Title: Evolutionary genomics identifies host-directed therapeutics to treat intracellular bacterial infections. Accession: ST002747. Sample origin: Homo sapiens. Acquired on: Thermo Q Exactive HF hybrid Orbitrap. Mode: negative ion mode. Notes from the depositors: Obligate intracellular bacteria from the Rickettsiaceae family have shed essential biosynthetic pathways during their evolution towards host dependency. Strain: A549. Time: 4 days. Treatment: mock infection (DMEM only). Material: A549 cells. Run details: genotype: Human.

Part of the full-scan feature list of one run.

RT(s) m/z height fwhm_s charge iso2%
415 89.9697 3.6e5 3 - -
415 110.9041 3.3e5 5 - -
415 197.9731 2.0e5 4 - -
415 161.9052 1.6e5 6 - -
415 125.9462 1.4e5 7 - -
415 269.9087 1.3e5 3 - -
415 303.9795 1.2e5 2 - -
416 288.7784 7.1e5 14 - -
417 118.8995 1.2e5 3 - -
417 213.8797 6.0e5 3 - -
417 132.9001 5.7e5 3 - -
417 166.8331 4.9e5 2 - -
417 160.8785 2.9e5 7 - -
417 290.7754 2.7e5 13 - -
417 101.9337 2.4e5 3 - -
417 82.9854 2.0e5 3 - -
417 160.8343 1.4e5 2 - -
417 247.1122 1.3e5 2 - -
417 113.9262 1.3e5 5 - -
417 172.8677 1.0e5 3 - -
418 151.8740 1.0e6 3 - -
418 137.8917 3.6e5 4 - -
418 102.0196 3.4e5 20 - -
418 194.9058 3.3e5 2 - -
418 158.8628 2.6e5 2 - -
418 215.8768 2.3e5 2 - -
418 191.8162 1.8e5 2 - -
418 145.9235 1.7e5 2 - -
418 94.9950 1.6e5 31 - -
418 132.9462 5.3e5 2 - -
418 165.8944 4.2e5 4 - -
418 234.8508 1.8e5 5 - -
418 121.9045 1.5e5 5 - -
418 257.8936 1.5e5 2 - -
419 332.6968 1.1e6 5 - -
419 334.6942 9.5e5 5 - -
419 173.8426 6.7e5 3 - -
419 256.7670 6.2e5 5 - -
419 168.8320 3.7e5 3 - -
419 170.8480 3.2e5 3 - -
419 404.6323 2.9e5 5 - -
419 232.8537 2.3e5 4 - -
419 632.4218 2.0e5 4 - -
419 131.0349 2.0e5 7 - -
419 262.7588 1.9e5 5 - -
419 178.8337 1.8e5 3 - -
419 183.0822 1.8e5 11 - -
419 255.7474 1.8e5 2 - -
419 257.7434 1.7e5 2 - -
419 195.0332 1.5e5 4 - -
419 138.8814 1.2e5 3 - -
419 205.0286 1.1e5 2 - -
419 203.7989 1.0e6 9 - -
419 117.0192 9.8e5 16 - -
419 258.7641 9.3e5 5 - -
419 116.0352 8.4e5 23 - -
419 175.8396 7.7e5 3 - -
419 330.6996 7.6e5 3 - -
419 184.0073 7.1e5 16 - -
419 128.0352 6.3e5 19 - -
419 408.6266 5.8e5 5 - -
419 482.5596 4.8e5 4 - -
419 119.0540 4.8e5 20 - -
419 158.0822 4.6e5 20 - -
419 480.5620 3.5e5 5 - -
419 484.5567 3.3e5 4 - -
419 182.8712 3.2e5 4 - -
419 112.9634 3.2e5 4 - -
419 556.4916 3.1e5 5 - -
419 144.0665 2.6e5 7 - -
419 558.4890 2.3e5 3 - -
419 177.8367 2.0e5 3 - -
419 201.7963 1.6e5 4 - -
419 201.7498 1.4e5 7 - -
419 83.9753 1.4e5 10 - -
419 114.9340 1.4e5 4 - -
419 82.9791 1.3e5 8 - -
419 105.0193 1.1e5 10 - -
419 478.5649 1.0e5 4 - -
419 260.7614 5.9e5 5 - -
419 406.6296 5.5e5 5 - -
419 119.9074 5.1e5 4 - -
419 336.6915 4.0e5 5 - -
419 410.6241 3.5e5 5 - -
419 88.0040 3.2e5 8 - -
419 706.3547 2.9e5 4 - -
419 173.9260 2.5e5 4 - -
419 117.9286 2.4e5 7 - -
419 84.0091 2.1e5 8 - -
419 211.8740 1.8e5 5 - -
419 338.6887 1.7e5 3 - -
419 112.9992 1.7e5 12 - -
419 130.0509 1.7e5 16 - -
419 704.3580 1.5e5 3 - -
419 634.4198 1.4e5 3 - -
419 126.0308 1.0e5 24 - -
420 221.9028 3.1e5 5 - -
420 130.9576 2.9e5 4 - -
420 145.0505 2.2e5 16 - -
420 486.5538 1.5e5 4 - -
